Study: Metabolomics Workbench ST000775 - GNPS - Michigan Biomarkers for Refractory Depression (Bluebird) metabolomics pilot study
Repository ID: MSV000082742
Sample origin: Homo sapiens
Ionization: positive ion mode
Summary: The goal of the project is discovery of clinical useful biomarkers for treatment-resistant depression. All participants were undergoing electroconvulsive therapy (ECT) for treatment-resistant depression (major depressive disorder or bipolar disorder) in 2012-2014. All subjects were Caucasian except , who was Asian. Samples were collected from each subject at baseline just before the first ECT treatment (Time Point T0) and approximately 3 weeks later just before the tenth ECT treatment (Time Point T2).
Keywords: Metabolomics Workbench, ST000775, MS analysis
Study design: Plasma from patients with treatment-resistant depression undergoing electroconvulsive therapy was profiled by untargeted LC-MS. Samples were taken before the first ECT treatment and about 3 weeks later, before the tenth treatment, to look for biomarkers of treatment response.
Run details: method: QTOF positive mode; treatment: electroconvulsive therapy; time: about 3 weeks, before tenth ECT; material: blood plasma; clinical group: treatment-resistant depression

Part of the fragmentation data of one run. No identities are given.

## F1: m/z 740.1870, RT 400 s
strong (>30%): 599.5054
medium (5-30%): 184.0787 313.2819 681.4848 681.5083 723.4175
weak (<5%): 184.0695

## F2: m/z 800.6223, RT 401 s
strong (>30%): 742.5709
medium (5-30%): 184.0735
weak (<5%): 185.0757

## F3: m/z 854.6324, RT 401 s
strong (>30%): 796.5856
medium (5-30%): 184.0744 810.5882 854.6345
weak (<5%): 795.6083 810.6203

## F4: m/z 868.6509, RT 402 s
strong (>30%): 810.5985
medium (5-30%): 184.0741 868.6458

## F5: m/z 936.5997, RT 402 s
strong (>30%): 742.5710
medium (5-30%): 184.0755 936.5874

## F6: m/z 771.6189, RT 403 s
strong (>30%): 184.0733 760.5837
medium (5-30%): 185.0765 186.0785 599.4987 723.4865 761.5864
weak (<5%): 577.5169 762.5823 764.6051

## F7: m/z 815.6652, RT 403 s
strong (>30%): 757.6209 815.6590
medium (5-30%): 184.0737
weak (<5%): 185.0724 186.0794 630.5374 756.5045 757.6796 794.5938 797.6605 810.6025

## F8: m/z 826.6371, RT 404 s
strong (>30%): 768.5869
medium (5-30%): 184.0737 826.6450

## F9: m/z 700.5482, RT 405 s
strong (>30%): 337.2738 364.2613
medium (5-30%): 460.2818 559.5051
weak (<5%): 263.2377 266.2850 279.2699 311.2598 438.2932 682.5195

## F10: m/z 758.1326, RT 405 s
strong (>30%): 184.0742
medium (5-30%): 185.0762
weak (<5%): 125.0008

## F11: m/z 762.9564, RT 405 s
strong (>30%): 184.0742 185.0770
medium (5-30%): 125.0004 186.0782 760.1465
weak (<5%): 86.0981

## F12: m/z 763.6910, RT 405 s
strong (>30%): 184.0741 185.0769 186.0783
medium (5-30%): 187.0808 761.1399
weak (<5%): 125.0006

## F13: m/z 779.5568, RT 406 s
strong (>30%): 779.5581
medium (5-30%): 478.3306 504.3412 720.5289 760.5839
weak (<5%): 184.0740 491.3086 577.5162 596.5388 638.5471 651.4338 761.5886 772.5108 777.0539

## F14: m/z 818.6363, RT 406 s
strong (>30%): 760.5805
medium (5-30%): 184.0738

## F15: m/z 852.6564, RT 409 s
strong (>30%): 794.6031
medium (5-30%): 184.0742 852.6581

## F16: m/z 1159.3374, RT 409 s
strong (>30%): 760.5814 1159.3419
medium (5-30%): 761.5865 762.5896
weak (<5%): 184.0735 763.5817 763.6108 771.6085 779.5698 782.5682 783.5690 786.6001 794.6201 798.6000

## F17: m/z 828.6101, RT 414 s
strong (>30%): 770.6074 828.6040
medium (5-30%): 184.0733
weak (<5%): 786.5870 808.5634 810.5834 811.5837 811.6276 812.5880 820.6235 825.9407

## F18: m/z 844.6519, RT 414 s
strong (>30%): 786.5964
medium (5-30%): 184.0733 844.6469

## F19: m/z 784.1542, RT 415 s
strong (>30%): 184.0745
medium (5-30%): 185.0774
weak (<5%): 125.0011 782.5530

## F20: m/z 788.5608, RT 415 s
strong (>30%): 184.0747 185.0773
medium (5-30%): 125.0016 186.0791 786.0776
weak (<5%): 86.0986 525.3730 526.3763

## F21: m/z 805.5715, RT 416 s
strong (>30%): 805.5693
medium (5-30%): 184.0744 502.3278 506.3595 603.5347 786.5965
weak (<5%): 443.2606 506.2844 663.4412 664.2742 665.4514 765.4650 787.5945 787.6307

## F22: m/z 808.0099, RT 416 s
strong (>30%): 184.0745 786.5988 787.6016 788.6022
medium (5-30%): 185.0766 625.5145 749.5069

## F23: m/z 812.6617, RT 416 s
strong (>30%): 184.0748 185.0776
medium (5-30%): 186.0792 810.0004
weak (<5%): 125.0011

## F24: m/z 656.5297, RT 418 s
strong (>30%): 337.2741 621.4880 639.4949 656.5257
medium (5-30%): 267.2175 285.2200 309.0514 335.2556 359.2536 361.2688 467.4104 549.2869 591.3762
weak (<5%): 201.1666

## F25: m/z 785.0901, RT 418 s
strong (>30%): 184.0743
medium (5-30%): 185.0773 782.5654
weak (<5%): 125.0005 760.5950 761.5927 783.5581

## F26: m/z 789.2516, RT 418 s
strong (>30%): 184.0748 185.0773
medium (5-30%): 186.0789
weak (<5%): 86.0977 125.0006 187.0803 774.5992 786.5992 787.0750

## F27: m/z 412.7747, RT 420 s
strong (>30%): 319.1949
medium (5-30%): 232.9857 293.0040 323.2261 337.2099 412.7794
weak (<5%): 86.0979 163.0157

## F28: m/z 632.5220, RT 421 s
strong (>30%): 335.2592 337.2740 597.4882 615.4953 632.5190
medium (5-30%): 261.2204
weak (<5%): 243.2133 245.2277 263.2366 339.2930 523.4509

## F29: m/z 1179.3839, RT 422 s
strong (>30%): 786.6004
medium (5-30%): 184.0743 787.5959
weak (<5%): 785.5963 808.5827 809.5817 810.5989

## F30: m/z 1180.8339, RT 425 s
strong (>30%): 786.6050 787.6055 808.5702
medium (5-30%): 184.0714 760.5992 788.6013 808.6065 809.5646 809.5890 809.6520 810.5853 810.6269 812.6014 812.6280
